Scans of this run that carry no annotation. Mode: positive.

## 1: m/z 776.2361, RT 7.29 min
M/Z, INTENSITY %
149.0175, 11.2
167.0311, 9.8
194.9836, 5.3
223.0453, 29.0
224.0464, 8.2
225.0249, 13.3
266.9833, 5.9
281.0365, 16.1
284.9958, 27.1
285.9945, 6.9
297.0666, 8.5
299.0486, 53.8
300.0477, 6.6
301.0476, 7.6
341.0038, 11.7
355.0604, 100.0
356.0605, 34.8
357.0600, 22.8
358.0587, 7.0
359.0193, 41.7
360.0218, 10.7
361.0154, 7.4
371.0909, 22.2
372.0931, 7.4
373.0891, 8.3
429.0826, 19.6
430.0866, 10.6
445.1113, 5.3

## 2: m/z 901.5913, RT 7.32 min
M/Z, INTENSITY %
299.2481, 0.9
617.3178, 0.6
645.3558, 0.9
686.4401, 0.8
739.5336, 1.3
899.5781, 0.8
901.5907, 100.0

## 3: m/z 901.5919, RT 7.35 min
M/Z, INTENSITY %
239.0770, 1.0
645.3517, 2.8
659.3652, 1.4
899.5841, 1.3
901.5897, 100.0

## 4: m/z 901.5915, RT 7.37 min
M/Z, INTENSITY %
194.9849, 1.0
299.2467, 0.9
314.2683, 0.9
365.1089, 0.8
539.4774, 0.7
617.3232, 1.0
645.3434, 3.0
646.3564, 1.1
659.3654, 1.7
901.5897, 100.0

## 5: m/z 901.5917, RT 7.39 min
M/Z, INTENSITY %
617.3124, 1.6
645.3519, 4.4
646.3401, 0.7
659.3604, 1.7
660.3687, 0.8
685.4442, 0.7
739.5500, 0.9
901.5906, 100.0

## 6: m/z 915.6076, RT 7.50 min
M/Z, INTENSITY %
194.9825, 1.0
645.3529, 2.6
673.3787, 1.2
913.5930, 5.0
915.6064, 100.0

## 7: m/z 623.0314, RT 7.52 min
M/Z, INTENSITY %
125.9616, 4.2
269.9225, 5.7
287.9333, 5.3
289.9297, 5.6
290.9128, 4.6
311.9341, 4.0
331.9429, 13.0
333.9394, 4.1
351.9481, 8.5
352.9353, 4.7
353.9445, 4.7
373.9557, 4.8
391.9645, 4.5
393.9626, 25.4
413.9699, 18.1
415.9664, 13.0
455.9825, 20.9
457.9783, 7.7
475.9904, 27.1
477.9850, 40.5
540.0034, 100.0
541.0068, 11.0
558.0143, 33.6
623.0317, 83.0

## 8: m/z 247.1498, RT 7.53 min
M/Z, INTENSITY %
83.0242, 4.4
98.0243, 2.6
107.0293, 7.8
120.0500, 11.5
124.0567, 100.0
125.0615, 5.7
148.0601, 28.1
149.0597, 3.1
154.0480, 13.9
165.0879, 14.8
181.0732, 3.0
189.0899, 2.4

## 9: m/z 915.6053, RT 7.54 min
M/Z, INTENSITY %
645.3448, 2.9
673.3796, 2.6
753.5486, 1.2
913.5864, 6.2
915.6064, 100.0

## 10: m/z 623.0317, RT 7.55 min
M/Z, INTENSITY %
125.9620, 3.6
269.9221, 5.0
289.9290, 7.1
290.9139, 4.5
291.9245, 4.7
329.9487, 5.6
331.9429, 12.7
333.9392, 4.4
351.9497, 10.5
353.9452, 4.6
393.9626, 22.8
395.9571, 5.2
413.9702, 15.4
415.9658, 14.5
455.9823, 23.9
457.9781, 7.8
475.9893, 23.9
477.9856, 39.9
478.9764, 3.6
540.0045, 100.0
541.0069, 9.3
558.0148, 33.0
623.0314, 81.8

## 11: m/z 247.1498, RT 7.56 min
M/Z, INTENSITY %
70.0269, 1.8
83.0236, 5.0
98.0266, 3.3
103.0221, 2.3
107.0279, 9.1
120.0491, 8.2
124.0573, 100.0
125.0634, 3.6
148.0598, 24.5
149.0644, 2.1
154.0470, 6.6
165.0893, 12.4
181.0717, 2.2
206.1184, 1.9

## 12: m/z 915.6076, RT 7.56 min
M/Z, INTENSITY %
645.3462, 3.2
855.2159, 2.3
913.5916, 15.9
915.6071, 100.0

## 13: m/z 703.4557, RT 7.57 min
M/Z, INTENSITY %
115.0557, 28.2
119.0541, 4.5
123.0124, 4.2
163.9826, 7.8
176.9693, 4.7
190.8813, 6.3
194.9827, 74.1
195.9830, 4.6
223.0448, 6.1
237.2021, 4.3
300.0510, 6.6
355.0610, 11.8
357.0603, 4.3
397.3400, 8.3
405.3389, 25.7
406.3334, 12.7
423.3543, 15.4
495.2612, 5.3
509.4496, 12.7
510.4595, 5.6
535.4693, 6.1
563.5054, 5.1
607.3962, 6.8
687.6029, 4.3
700.4833, 4.1
701.4307, 5.5
703.4570, 100.0

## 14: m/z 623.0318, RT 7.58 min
M/Z, INTENSITY %
269.9221, 5.3
287.9347, 3.6
289.9315, 8.2
290.9142, 5.6
291.9263, 3.8
311.9348, 4.1
329.9466, 4.0
331.9436, 11.8
333.9383, 4.0
349.9564, 3.7
351.9509, 8.3
373.9550, 3.9
393.9626, 24.7
395.9573, 4.7
413.9704, 15.1
415.9654, 13.9
455.9817, 22.1
457.9795, 8.3
475.9880, 25.4
477.9847, 41.1
478.9826, 3.6
540.0043, 100.0
541.0077, 11.2
558.0158, 29.2
623.0322, 91.9

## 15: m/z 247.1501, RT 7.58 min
M/Z, INTENSITY %
70.0237, 1.9
83.0242, 2.7
98.0260, 2.6
107.0289, 7.5
120.0505, 11.3
124.0573, 100.0
125.0605, 7.8
148.0603, 25.3
149.0617, 3.2
154.0480, 7.0
165.0891, 7.6

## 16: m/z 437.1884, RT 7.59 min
M/Z, INTENSITY %
123.0126, 7.0
229.1366, 5.2
435.1948, 10.4
435.2546, 6.4
437.1875, 100.0

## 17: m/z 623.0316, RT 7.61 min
M/Z, INTENSITY %
125.9621, 4.5
269.9235, 4.8
287.9343, 3.8
289.9294, 7.9
290.9159, 5.2
291.9278, 3.8
309.9373, 4.2
329.9469, 5.4
331.9436, 13.2
333.9387, 5.1
351.9510, 8.9
353.9469, 5.4
373.9563, 3.9
391.9668, 4.0
393.9625, 26.0
395.9603, 4.9
413.9708, 16.1
415.9659, 15.3
455.9822, 19.8
457.9804, 6.7
475.9891, 22.4
477.9847, 37.4
540.0035, 100.0
541.0063, 8.1
558.0142, 32.4
623.0322, 77.5

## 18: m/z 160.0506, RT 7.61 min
M/Z, INTENSITY %
79.0148, 5.6
115.0234, 16.1
117.0259, 5.8
130.0357, 100.0
131.0408, 11.3
132.0510, 26.0
142.0380, 10.5
143.0468, 26.7
144.0503, 4.6
158.0353, 4.8
160.0506, 52.5

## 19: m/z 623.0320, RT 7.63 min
M/Z, INTENSITY %
125.9619, 4.0
269.9214, 6.7
289.9290, 7.3
290.9142, 4.0
291.9246, 4.1
311.9347, 4.9
329.9458, 6.5
331.9432, 10.5
333.9392, 3.9
351.9494, 11.0
352.9356, 4.3
353.9461, 4.1
373.9561, 4.3
393.9632, 26.2
395.9585, 4.1
411.9742, 4.3
413.9704, 14.3
415.9663, 13.7
416.9533, 4.1
455.9820, 21.8
457.9802, 8.2
475.9885, 24.3
477.9847, 38.4
478.9806, 4.5
540.0032, 100.0
541.0074, 10.6
558.0147, 33.5
623.0312, 80.8

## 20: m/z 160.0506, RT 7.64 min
M/Z, INTENSITY %
115.0228, 29.6
117.0282, 17.3
120.0265, 4.1
130.0362, 100.0
131.0420, 10.8
132.0533, 13.2
133.0550, 3.5
142.0397, 9.0
143.0467, 15.9
160.0490, 25.0

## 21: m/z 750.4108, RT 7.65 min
M/Z, INTENSITY %
90.9397, 1.1
123.0107, 1.2
198.9552, 3.5
283.2492, 1.1
445.2730, 1.1
693.3496, 2.1
709.3819, 100.0
709.5038, 1.2
710.3849, 46.9
711.3838, 48.8
712.3849, 18.0
713.3984, 2.5
750.3996, 1.4

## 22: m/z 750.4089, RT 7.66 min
M/Z, INTENSITY %
80.9122, 1.2
198.9557, 3.7
283.2490, 1.3
631.4301, 1.6
694.3605, 1.3
709.3829, 100.0
710.3865, 49.0
711.3805, 63.4
712.3862, 24.4
713.3904, 5.7
750.4099, 1.8

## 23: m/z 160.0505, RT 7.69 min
M/Z, INTENSITY %
103.0206, 7.0
105.0390, 5.0
115.0235, 24.5
116.0252, 4.4
117.0254, 17.2
118.0317, 5.4
120.0250, 5.0
128.0195, 3.9
130.0365, 100.0
131.0395, 6.6
132.0515, 18.2
142.0372, 7.5
143.0455, 32.4
144.0485, 4.4
158.0344, 11.7
160.0497, 35.5

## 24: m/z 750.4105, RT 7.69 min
M/Z, INTENSITY %
105.0405, 1.2
198.9527, 4.0
219.0879, 1.2
263.1205, 1.2
283.2480, 1.4
437.1879, 1.1
521.2512, 1.1
605.5350, 1.1
693.3514, 1.8
694.3553, 1.3
695.3538, 2.2
709.3817, 100.0
710.3839, 43.3
711.3825, 57.8
712.3845, 23.7
713.3882, 2.8
714.3823, 1.1
750.4137, 2.0

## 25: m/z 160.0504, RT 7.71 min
M/Z, INTENSITY %
103.0181, 3.5
115.0226, 20.1
116.0250, 3.2
117.0247, 17.5
118.0318, 3.3
130.0359, 100.0
131.0391, 7.5
132.0518, 14.5
142.0397, 8.5
143.0460, 38.5
144.0511, 3.4
158.0344, 6.0
160.0498, 29.4

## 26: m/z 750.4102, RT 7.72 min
M/Z, INTENSITY %
122.0676, 1.0
195.1159, 1.1
198.9535, 1.4
283.2497, 1.0
579.4590, 1.0
693.3472, 3.4
694.3429, 1.2
695.3490, 1.9
709.3824, 100.0
710.3850, 49.6
711.3823, 51.0
712.3860, 24.2
713.3846, 3.1
750.4156, 2.4

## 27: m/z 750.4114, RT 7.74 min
M/Z, INTENSITY %
124.0565, 1.2
151.1218, 1.4
631.4279, 1.2
693.3503, 3.2
709.3829, 100.0
710.3853, 54.0
711.3826, 54.2
712.3825, 21.9
713.3848, 3.4
748.5185, 1.7
750.4194, 1.6

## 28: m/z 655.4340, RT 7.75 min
M/Z, INTENSITY %
107.9344, 3.1
123.0108, 2.8
147.0520, 3.2
197.1051, 2.8
211.1256, 3.6
213.1389, 4.5
244.1128, 16.3
255.1167, 5.2
309.1123, 3.5
417.2268, 3.1
427.2491, 3.3
443.2878, 2.8
445.2648, 28.0
446.2687, 14.8
460.2904, 96.6
461.2962, 29.0
462.3058, 7.4
478.3022, 3.0
655.4362, 100.0

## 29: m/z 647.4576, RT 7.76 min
M/Z, INTENSITY %
147.0932, 5.6
184.8632, 3.5
189.1405, 5.0
194.9808, 7.3
197.0612, 3.0
244.1100, 3.0
291.1022, 9.6
292.1049, 2.9
310.1935, 2.9
329.1580, 2.9
347.1677, 21.9
348.1671, 3.0
385.2231, 4.6
386.2255, 3.1
403.2373, 3.3
441.2870, 18.6
442.2934, 6.6
647.4592, 100.0

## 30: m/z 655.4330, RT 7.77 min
M/Z, INTENSITY %
198.1096, 3.0
228.1299, 3.1
244.1118, 24.6
245.1131, 5.1
255.1167, 3.4
417.2304, 4.1
427.2529, 5.1
443.2893, 2.9
445.2673, 33.0
446.2681, 12.6
460.2899, 91.7
461.2933, 37.8
462.2948, 9.8
474.2810, 3.0
478.3088, 3.0
479.3048, 3.6
538.4953, 3.3
655.4336, 100.0

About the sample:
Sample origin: Staphylococcus sp.
Instrument: impact HD
Study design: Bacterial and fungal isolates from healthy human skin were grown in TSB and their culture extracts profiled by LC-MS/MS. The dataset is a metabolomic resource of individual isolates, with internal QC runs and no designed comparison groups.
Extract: SPE HLB, 100% MeOH elution
Material: culture extract of skin isolate
Medium: TSB
Setting: human skin isolate
Project: Human Skin Microbiome Isolates
